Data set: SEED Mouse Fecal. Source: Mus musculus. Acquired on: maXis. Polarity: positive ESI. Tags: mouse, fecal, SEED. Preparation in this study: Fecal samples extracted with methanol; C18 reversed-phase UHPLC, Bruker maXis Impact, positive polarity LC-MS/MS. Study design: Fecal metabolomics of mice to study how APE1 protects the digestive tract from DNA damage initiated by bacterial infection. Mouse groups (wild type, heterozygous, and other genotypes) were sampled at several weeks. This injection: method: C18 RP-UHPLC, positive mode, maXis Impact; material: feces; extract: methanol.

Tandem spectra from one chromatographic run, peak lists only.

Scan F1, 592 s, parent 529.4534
123.0402, 0.151
137.0558, 0.063
165.0504, 0.030
179.0683, 0.029
179.1042, 0.026
181.0833, 0.058
183.0615, 0.036
193.0828, 0.037
195.0976, 0.047
197.0757, 0.075
207.0945, 0.026
209.0754, 0.071
211.0922, 0.044
221.1130, 0.029
223.0896, 0.045
251.1242, 0.033
253.1007, 0.032
255.1188, 0.048
267.1165, 0.062
283.1125, 0.043
295.1538, 0.032
311.1469, 0.025
325.1623, 0.029
329.1537, 0.032
473.3839, 0.025
527.3828, 0.059
527.4361, 0.154
529.4525, 1.000

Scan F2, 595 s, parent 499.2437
121.0608, 0.197
123.0400, 1.000
123.0787, 0.191
137.0560, 0.270
137.0932, 0.129
165.0505, 0.137
177.0861, 0.177
179.0668, 0.129
179.1030, 0.222
181.0810, 0.871
183.0579, 0.176
193.0813, 0.307
195.0971, 0.306
197.0773, 0.258
209.0770, 0.301
221.1112, 0.186
223.0915, 0.215
235.1267, 0.211
237.1081, 0.432
251.1218, 0.222
253.1011, 0.202
255.1160, 0.292
277.1398, 0.161
281.1322, 0.137
295.1479, 0.184
497.2209, 0.181
497.2644, 0.159
499.2426, 0.186

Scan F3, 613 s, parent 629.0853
123.0410, 0.113
137.0575, 0.076
181.0813, 0.078
183.0603, 0.030
193.0798, 0.036
195.0966, 0.048
197.0762, 0.090
209.0769, 0.082
211.0923, 0.043
235.1286, 0.034
237.1067, 0.034
253.0991, 0.035
255.1163, 0.062
267.1170, 0.049
271.1127, 0.042
295.1487, 0.048
307.1467, 0.049
311.1410, 0.039
313.1565, 0.068
323.1423, 0.034
325.1612, 0.053
329.1537, 0.123
341.1555, 0.065
571.4933, 0.032
627.3223, 0.037
627.3845, 0.031
627.5211, 0.176
629.0851, 1.000

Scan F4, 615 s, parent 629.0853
123.0399, 0.237
137.0556, 0.102
179.0651, 0.055
181.0816, 0.116
193.0811, 0.047
195.0961, 0.096
197.0758, 0.128
207.0950, 0.049
209.0765, 0.098
221.1117, 0.050
237.1073, 0.113
251.1221, 0.074
253.1018, 0.087
253.1382, 0.053
255.1183, 0.133
265.1005, 0.052
267.1178, 0.062
295.1477, 0.053
309.1617, 0.047
311.1414, 0.054
313.1639, 0.065
323.1418, 0.080
329.1531, 0.130
341.1516, 0.058
369.1818, 0.101
627.3182, 0.068
627.5260, 0.226
629.0855, 1.000

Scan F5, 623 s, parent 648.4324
123.0408, 0.059
137.0557, 0.049
179.0648, 0.021
181.0812, 0.039
193.0811, 0.025
195.0958, 0.031
197.0754, 0.070
209.0764, 0.027
211.0914, 0.030
237.1073, 0.031
255.1181, 0.051
267.1140, 0.021
269.1318, 0.024
295.1507, 0.023
311.1417, 0.022
313.1583, 0.032
329.1514, 0.073
330.1586, 0.020
341.1538, 0.035
345.1487, 0.020
438.2824, 0.029
447.2779, 0.022
563.3663, 0.023
621.4066, 0.022
645.4918, 0.026
645.5411, 0.048
646.5363, 0.021
648.4319, 1.000

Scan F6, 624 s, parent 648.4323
123.0405, 0.081
123.0788, 0.022
137.0565, 0.045
179.0650, 0.023
179.1055, 0.019
181.0818, 0.037
183.0612, 0.021
193.0811, 0.025
195.0932, 0.022
197.0756, 0.040
209.0772, 0.029
211.0923, 0.031
235.1268, 0.023
251.1224, 0.022
255.1161, 0.044
271.1128, 0.020
311.1393, 0.020
313.1603, 0.025
329.1535, 0.084
341.1523, 0.046
343.1662, 0.020
345.1474, 0.025
380.2396, 0.019
389.2502, 0.029
409.2611, 0.019
447.2873, 0.020
645.5339, 0.048
648.4315, 1.000

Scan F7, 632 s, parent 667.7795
123.0401, 0.084
137.0563, 0.059
163.0709, 0.022
181.0814, 0.062
193.0831, 0.029
195.0961, 0.045
197.0748, 0.040
209.0756, 0.034
211.0937, 0.029
221.1130, 0.026
223.0909, 0.020
235.1311, 0.020
237.1084, 0.037
251.1216, 0.019
253.1030, 0.023
255.1160, 0.029
267.1184, 0.024
295.1486, 0.027
309.1291, 0.020
311.1446, 0.026
325.1571, 0.020
329.1546, 0.036
351.1766, 0.024
365.1869, 0.020
447.2867, 0.019
496.3230, 0.019
665.3226, 0.022
667.7783, 1.000

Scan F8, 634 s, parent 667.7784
123.0405, 0.061
137.0545, 0.026
179.0660, 0.020
179.1029, 0.017
181.0815, 0.026
193.0820, 0.017
195.0962, 0.031
197.0761, 0.028
209.0749, 0.032
237.1078, 0.020
253.1014, 0.016
255.1165, 0.021
267.1149, 0.020
271.1117, 0.019
295.1477, 0.018
323.1426, 0.023
325.1581, 0.019
329.1526, 0.034
341.1516, 0.019
351.2157, 0.017
353.1541, 0.016
367.1681, 0.016
369.1836, 0.022
447.2883, 0.024
505.3242, 0.021
563.3708, 0.025
665.3241, 0.023
667.7788, 1.000

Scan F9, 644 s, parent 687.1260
123.0399, 0.058
137.0559, 0.050
181.0817, 0.045
183.0616, 0.027
193.0806, 0.026
195.0976, 0.028
197.0756, 0.042
209.0739, 0.025
211.0904, 0.020
237.1091, 0.021
253.1006, 0.032
255.1165, 0.030
267.1174, 0.021
295.1494, 0.019
311.1446, 0.022
325.1544, 0.019
329.1552, 0.047
367.1700, 0.020
369.1832, 0.023
381.1835, 0.022
385.1794, 0.021
409.2626, 0.024
563.3698, 0.019
627.5627, 0.024
685.3461, 0.021
685.4261, 0.062
685.5611, 0.051
687.1256, 1.000

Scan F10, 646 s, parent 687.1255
123.0400, 0.042
137.0571, 0.024
179.0638, 0.013
181.0805, 0.022
195.0965, 0.014
197.0755, 0.028
209.0775, 0.019
211.0913, 0.012
223.0903, 0.016
237.1083, 0.022
251.1227, 0.013
255.1165, 0.023
267.1158, 0.012
325.1573, 0.015
329.1531, 0.036
341.1546, 0.013
385.1771, 0.023
387.1976, 0.013
409.2599, 0.020
438.2803, 0.017
447.2864, 0.016
467.3029, 0.022
627.5644, 0.028
679.4440, 0.017
685.3597, 0.013
685.4313, 0.045
685.5680, 0.031
687.1251, 1.000

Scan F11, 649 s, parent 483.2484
121.0614, 0.271
123.0403, 1.000
137.0559, 0.291
163.0718, 0.239
165.0509, 0.295
165.0866, 0.189
177.0878, 0.238
181.0816, 0.548
183.0610, 0.241
193.0816, 0.480
195.0954, 0.460
197.0751, 0.295
209.0774, 0.490
221.1139, 0.255
223.0922, 0.362
235.1272, 0.385
237.1069, 0.508
251.1212, 0.263
253.1406, 0.225
255.1165, 0.245
267.1142, 0.259
277.1380, 0.304
291.1542, 0.189
293.1347, 0.336
295.1473, 0.402
351.1725, 0.292
481.2360, 0.328
483.2520, 0.383

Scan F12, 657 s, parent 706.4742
123.0401, 0.060
137.0565, 0.023
177.0888, 0.015
181.0825, 0.022
193.0824, 0.024
195.0961, 0.023
197.0767, 0.054
209.0770, 0.024
211.0916, 0.020
221.1109, 0.016
223.0923, 0.020
235.1282, 0.016
237.1093, 0.021
253.1024, 0.023
255.1180, 0.024
329.1515, 0.029
341.1508, 0.017
380.2440, 0.017
385.1779, 0.018
387.1954, 0.018
403.1866, 0.026
409.2606, 0.021
438.2784, 0.018
467.2975, 0.016
467.8062, 0.017
496.3228, 0.018
703.3441, 0.017
706.4730, 1.000

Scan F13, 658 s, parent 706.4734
123.0398, 0.036
137.0550, 0.021
179.0651, 0.012
181.0840, 0.020
183.0614, 0.011
193.0806, 0.012
195.0981, 0.012
197.0775, 0.020
209.0749, 0.017
211.0902, 0.018
237.1078, 0.013
255.1157, 0.028
283.1116, 0.014
309.1627, 0.013
329.1555, 0.027
387.1897, 0.013
389.2496, 0.013
403.1859, 0.015
409.2624, 0.014
438.2804, 0.013
438.7793, 0.013
447.2852, 0.016
467.3029, 0.022
505.3265, 0.012
563.3708, 0.019
621.4124, 0.012
679.4472, 0.013
706.4724, 1.000

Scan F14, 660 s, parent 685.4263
123.0406, 0.013
137.0562, 0.010
195.0977, 0.005
197.0768, 0.006
209.0747, 0.008
329.1534, 0.007
683.5797, 0.006
685.4263, 1.000

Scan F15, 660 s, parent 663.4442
123.0400, 0.072
137.0553, 0.062
181.0806, 0.043
193.0814, 0.037
195.0971, 0.046
197.0769, 0.053
209.0776, 0.046
223.0926, 0.035
237.1073, 0.032
251.1228, 0.037
255.1166, 0.062
271.1112, 0.029
323.1414, 0.029
329.1532, 0.069
383.1371, 0.067
439.1991, 0.337
440.2021, 0.102
495.2590, 1.000
496.2609, 0.319
497.2647, 0.057
551.3203, 0.633
552.3257, 0.254
553.3275, 0.049
607.3835, 0.374
608.3865, 0.137
609.3879, 0.045
661.3409, 0.032
663.4472, 0.122

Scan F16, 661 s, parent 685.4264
123.0403, 0.053
137.0547, 0.030
179.0671, 0.015
181.0811, 0.018
193.0801, 0.023
195.0978, 0.025
197.0767, 0.035
209.0749, 0.015
211.0921, 0.015
221.1104, 0.016
223.0921, 0.017
237.1078, 0.013
251.1246, 0.014
255.1158, 0.029
267.1180, 0.014
323.1425, 0.017
325.1587, 0.021
329.1529, 0.029
341.1565, 0.015
351.1753, 0.012
367.1691, 0.013
369.1806, 0.016
381.1850, 0.015
385.1794, 0.014
387.1967, 0.011
683.3438, 0.016
683.5842, 0.078
685.4255, 1.000

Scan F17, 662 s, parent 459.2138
121.0603, 0.188
123.0403, 1.000
137.0559, 0.445
138.0630, 0.150
165.0498, 0.234
179.0655, 0.210
181.0816, 0.438
183.0616, 0.417
193.0819, 0.231
195.0972, 0.338
197.0757, 0.663
207.0986, 0.113
209.0760, 0.257
211.0883, 0.122
235.1287, 0.120
237.1060, 0.145
251.1222, 0.173
253.1006, 0.147
255.1163, 0.661
267.1197, 0.145
269.1328, 0.217
295.1475, 0.138
325.1591, 0.180
329.1512, 0.317
403.2776, 0.124
457.2285, 0.125
457.3288, 0.253
459.2126, 0.176

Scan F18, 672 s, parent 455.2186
121.0628, 0.233
123.0406, 1.000
137.0561, 0.478
163.0709, 0.207
177.0888, 0.149
179.0645, 0.212
179.1023, 0.216
181.0827, 0.514
183.0611, 0.199
193.0825, 0.349
195.0958, 0.172
197.0756, 0.255
207.0981, 0.201
209.0764, 0.533
211.0941, 0.166
223.0921, 0.174
235.1285, 0.207
237.1055, 0.284
251.1212, 0.248
253.1008, 0.239
255.1143, 0.173
267.1158, 0.338
295.1479, 0.171
311.1452, 0.153
323.1400, 0.156
325.1602, 0.146
453.1990, 0.204
453.2420, 0.192

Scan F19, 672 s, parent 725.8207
123.0411, 0.036
137.0577, 0.012
179.0654, 0.012
181.0836, 0.025
193.0839, 0.013
195.0977, 0.014
197.0750, 0.017
209.0760, 0.018
211.0908, 0.011
235.1270, 0.013
237.1078, 0.014
253.1023, 0.012
255.1168, 0.018
271.1165, 0.013
295.1504, 0.014
329.1542, 0.029
343.1689, 0.012
369.1878, 0.013
385.1829, 0.017
409.2625, 0.015
438.2778, 0.012
447.2880, 0.015
467.3017, 0.021
554.8589, 0.012
685.4299, 0.072
686.4304, 0.039
723.4565, 0.013
725.8216, 1.000

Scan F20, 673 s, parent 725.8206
123.0403, 0.038
137.0574, 0.027
181.0823, 0.021
195.0961, 0.020
197.0774, 0.020
209.0773, 0.021
211.0918, 0.012
223.0935, 0.012
237.1051, 0.013
253.1020, 0.018
255.1161, 0.021
295.1507, 0.011
311.1445, 0.016
313.1583, 0.011
329.1529, 0.024
351.1734, 0.012
389.2506, 0.019
409.2589, 0.015
438.2852, 0.018
447.2903, 0.015
467.3007, 0.018
496.3268, 0.015
505.3268, 0.013
525.3444, 0.014
685.4276, 0.063
686.4347, 0.032
723.3644, 0.017
725.8201, 1.000

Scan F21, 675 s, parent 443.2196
121.0600, 0.245
123.0401, 1.000
137.0551, 0.493
164.0790, 0.164
177.0872, 0.188
179.0666, 0.256
179.1052, 0.286
181.0810, 0.596
183.0606, 0.335
193.0806, 0.189
195.0972, 0.366
197.0764, 0.521
207.0991, 0.156
209.0778, 0.411
223.0921, 0.445
235.1294, 0.274
237.1076, 0.859
237.1416, 0.272
251.1229, 0.176
253.1011, 0.253
255.1186, 0.668
283.1100, 0.211
295.1469, 0.157
311.1420, 0.287
313.1563, 0.197
441.2037, 0.162
441.2408, 0.226
443.2175, 0.279

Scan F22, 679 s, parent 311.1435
97.0625, 0.095
121.0610, 0.149
123.0404, 0.355
123.0799, 0.112
125.0205, 0.187
137.0560, 0.097
138.0639, 0.101
149.0546, 0.062
153.0505, 0.065
163.0698, 0.077
164.0790, 0.129
165.0486, 0.074
177.0863, 0.116
179.0669, 0.192
181.0817, 1.000
183.0614, 0.392
195.0963, 0.082
221.1099, 0.083
223.0915, 0.076
237.1071, 0.175
251.0895, 0.138
251.1198, 0.159
253.1412, 0.184
255.1200, 0.173
279.1183, 0.074
309.1294, 0.250
309.1645, 0.260
311.1422, 0.243

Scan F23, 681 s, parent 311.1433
111.0782, 0.058
120.0933, 0.053
121.0602, 0.113
123.0413, 0.442
125.0164, 0.058
163.0734, 0.120
179.0656, 0.326
181.0816, 1.000
182.0843, 0.074
183.0598, 0.233
193.0820, 0.124
195.0977, 0.100
207.0957, 0.094
221.1149, 0.065
223.0907, 0.098
225.0729, 0.060
235.0895, 0.057
237.1095, 0.091
251.0907, 0.077
251.1209, 0.140
252.1328, 0.083
253.1408, 0.127
309.1270, 0.289
309.1599, 0.226
311.1419, 0.374

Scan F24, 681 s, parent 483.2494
121.0613, 0.220
123.0407, 1.000
137.0544, 0.323
138.0641, 0.189
163.0706, 0.221
164.0783, 0.227
177.0865, 0.284
179.0656, 0.343
179.1039, 0.193
181.0814, 0.583
183.0640, 0.198
193.0824, 0.254
195.0967, 0.395
197.0747, 0.229
209.0770, 0.606
221.1110, 0.283
223.0947, 0.511
237.1069, 0.528
253.1040, 0.208
255.1148, 0.196
267.1182, 0.198
277.1372, 0.263
291.1532, 0.187
293.1706, 0.184
295.1471, 0.329
351.1729, 0.181
481.2472, 0.276
483.2464, 0.303

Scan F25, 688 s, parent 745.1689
123.0413, 0.033
137.0567, 0.022
193.0807, 0.017
195.0961, 0.020
197.0773, 0.038
209.0766, 0.019
211.0934, 0.015
223.0918, 0.014
237.1064, 0.018
253.1019, 0.016
255.1161, 0.022
329.1530, 0.019
385.1825, 0.020
389.2502, 0.014
403.1859, 0.014
409.7656, 0.015
438.2844, 0.018
447.2852, 0.015
467.3032, 0.019
496.3259, 0.020
525.3445, 0.016
742.4955, 0.020
742.7442, 0.067
742.9986, 0.055
743.2438, 0.025
743.4926, 0.023
743.6017, 0.016
745.1686, 1.000

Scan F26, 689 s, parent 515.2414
121.0613, 0.341
123.0402, 1.000
137.0559, 0.448
163.0711, 0.234
165.0495, 0.219
181.0810, 0.583
183.0602, 0.289
193.0825, 0.223
195.0988, 0.463
197.0768, 0.653
209.0764, 0.301
211.0914, 0.417
221.1134, 0.261
223.0910, 0.221
235.1276, 0.299
237.1092, 0.501
251.1227, 0.254
253.1010, 0.228
255.1181, 0.431
256.2605, 0.190
267.1181, 0.213
269.1332, 0.327
283.1134, 0.249
295.1509, 0.213
313.1594, 0.251
325.1631, 0.226
512.4997, 0.306
513.2599, 0.270

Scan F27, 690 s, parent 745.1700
123.0416, 0.028
137.0566, 0.017
179.0664, 0.011
181.0820, 0.022
195.0951, 0.011
197.0762, 0.023
209.0790, 0.014
237.1066, 0.015
255.1189, 0.016
267.1178, 0.010
329.1541, 0.026
369.1781, 0.010
385.1788, 0.012
387.1924, 0.010
403.1882, 0.014
409.7643, 0.010
438.2822, 0.020
467.3005, 0.013
496.3267, 0.012
583.3829, 0.010
679.4571, 0.011
742.4943, 0.028
742.7469, 0.044
742.9948, 0.032
743.2483, 0.019
743.5027, 0.010
743.6049, 0.014
745.1689, 1.000

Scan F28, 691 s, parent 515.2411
123.0411, 1.000
137.0556, 0.485
177.0874, 0.229
179.0669, 0.354
179.1061, 0.189
181.0809, 0.683
183.0604, 0.320
195.0969, 0.363
197.0758, 0.553
209.0768, 0.634
211.0927, 0.268
223.0911, 0.352
235.1271, 0.242
237.1076, 0.477
251.1250, 0.289
253.1009, 0.295
255.1189, 0.573
256.2630, 0.279
267.1189, 0.339
269.1304, 0.213
271.1111, 0.179
283.1120, 0.202
295.1530, 0.175
311.1432, 0.248
325.1584, 0.214
329.1541, 0.191
513.2624, 0.427
515.2419, 0.181

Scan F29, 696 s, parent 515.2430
121.0594, 0.278
123.0410, 1.000
137.0561, 0.364
138.0640, 0.158
165.0514, 0.223
177.0869, 0.172
179.0656, 0.151
179.1005, 0.198
181.0829, 0.547
183.0616, 0.368
193.0810, 0.328
195.0982, 0.484
197.0757, 0.499
209.0779, 0.318
211.0913, 0.163
237.1068, 0.320
237.1441, 0.202
239.0853, 0.173
239.1216, 0.153
251.1252, 0.242
253.0999, 0.213
255.1161, 0.365
256.2645, 0.180
271.1124, 0.156
311.1446, 0.220
512.5033, 0.163
513.2537, 0.171
513.3834, 0.154

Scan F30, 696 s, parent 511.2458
123.0411, 1.000
137.0578, 0.289
163.0722, 0.162
177.0865, 0.285
179.0653, 0.289
181.0819, 0.370
193.0824, 0.338
195.0964, 0.447
197.0770, 0.234
207.0968, 0.199
209.0770, 0.523
221.1114, 0.178
223.0928, 0.390
235.1265, 0.216
237.1079, 0.463
249.1086, 0.183
251.0866, 0.193
251.1235, 0.210
253.1020, 0.191
255.1172, 0.180
265.1046, 0.170
267.1172, 0.495
283.1142, 0.163
293.1302, 0.240
293.1732, 0.171
321.1633, 0.160
509.2571, 0.333
511.2435, 0.180

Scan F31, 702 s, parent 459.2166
121.0618, 0.180
123.0419, 1.000
137.0559, 0.315
138.0645, 0.300
164.0799, 0.153
177.0882, 0.188
179.0667, 0.337
179.1032, 0.162
181.0819, 0.542
183.0614, 0.669
193.0833, 0.285
195.0963, 0.274
197.0773, 0.734
209.0735, 0.233
211.0924, 0.211
221.1149, 0.213
223.0917, 0.225
237.1065, 0.381
251.1238, 0.179
253.1036, 0.195
253.1392, 0.241
255.1187, 0.859
269.1345, 0.453
271.1137, 0.176
329.1548, 0.238
403.3084, 0.218
457.3458, 0.402
459.2233, 0.237

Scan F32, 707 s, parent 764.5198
123.0413, 0.029
137.0575, 0.016
181.0845, 0.017
195.0969, 0.013
197.0781, 0.033
209.0783, 0.012
211.0918, 0.018
223.0909, 0.014
237.1058, 0.014
253.1029, 0.010
255.1201, 0.027
267.1214, 0.010
295.1509, 0.011
325.1618, 0.010
329.1541, 0.011
353.1551, 0.009
369.1823, 0.011
385.1828, 0.013
387.1929, 0.018
389.2511, 0.012
409.2653, 0.016
461.2344, 0.011
467.3021, 0.014
496.3287, 0.014
525.3420, 0.014
554.3664, 0.013
737.4950, 0.013
764.5186, 1.000

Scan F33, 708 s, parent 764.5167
123.0408, 0.028
137.0564, 0.014
181.0832, 0.019
183.0615, 0.014
195.0963, 0.013
197.0780, 0.015
209.0760, 0.014
211.0941, 0.014
253.1054, 0.013
267.1214, 0.010
325.1598, 0.010
329.1542, 0.017
369.1862, 0.013
385.1820, 0.017
387.1946, 0.011
399.2021, 0.009
403.1908, 0.015
409.2645, 0.015
438.2807, 0.013
443.2198, 0.013
447.2849, 0.010
459.2202, 0.009
467.3063, 0.010
496.3277, 0.011
525.3472, 0.011
554.3694, 0.015
761.3656, 0.011
764.5176, 1.000

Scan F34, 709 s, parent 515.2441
123.0413, 1.000
137.0565, 0.377
138.0641, 0.175
164.0781, 0.193
179.0658, 0.178
179.1036, 0.167
181.0831, 0.482
183.0608, 0.224
193.0834, 0.315
195.0976, 0.633
197.0774, 0.719
209.0770, 0.404
211.0954, 0.340
223.0920, 0.200
237.1074, 0.407
251.1246, 0.299
253.1032, 0.160
255.1209, 0.455
256.2639, 0.163
267.1188, 0.268
269.1313, 0.224
283.2602, 0.184
295.1528, 0.215
311.1467, 0.198
323.1418, 0.158
351.1756, 0.185
512.5045, 0.173
513.2645, 0.370

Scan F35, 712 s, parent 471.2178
121.0625, 0.250
123.0413, 1.000
137.0567, 0.346
139.0744, 0.138
164.0785, 0.132
165.0524, 0.202
165.0908, 0.128
181.0807, 0.417
183.0604, 0.289
193.0826, 0.327
195.0985, 0.334
197.0766, 0.314
209.0789, 0.615
221.1150, 0.150
223.0936, 0.280
235.1289, 0.174
237.1098, 0.220
251.0928, 0.134
251.1257, 0.166
255.1185, 0.213
267.1193, 0.190
279.1214, 0.158
281.1352, 0.208
283.1129, 0.130
339.1757, 0.141
341.1535, 0.129
469.2080, 0.229
471.2162, 0.229

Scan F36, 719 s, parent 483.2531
121.0626, 0.338
123.0418, 1.000
137.0586, 0.286
165.0525, 0.241
177.0875, 0.218
179.0666, 0.254
181.0831, 0.592
193.0823, 0.395
195.0979, 0.388
197.0791, 0.335
209.0785, 0.561
221.1142, 0.295
223.0947, 0.416
235.1297, 0.560
237.1116, 0.590
251.1234, 0.318
253.1033, 0.282
267.1195, 0.319
277.1400, 0.215
291.1549, 0.214
293.1359, 0.217
293.1722, 0.265
295.1497, 0.307
309.1672, 0.193
353.1896, 0.243
481.2426, 0.274
481.2683, 0.222
483.2502, 0.324

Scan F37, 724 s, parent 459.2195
121.0634, 0.178
123.0413, 1.000
137.0573, 0.475
138.0665, 0.182
165.0512, 0.204
179.0674, 0.197
181.0835, 0.669
183.0623, 0.367
193.0832, 0.246
195.0997, 0.255
197.0779, 0.448
209.0769, 0.238
211.0939, 0.140
221.1129, 0.103
237.1099, 0.225
251.1253, 0.143
253.1046, 0.200
253.1393, 0.155
255.1191, 0.560
269.1368, 0.311
295.1526, 0.134
311.1457, 0.149
325.1608, 0.145
329.1536, 0.177
405.1866, 0.102
457.2355, 0.222
457.3461, 0.219
459.2232, 0.214
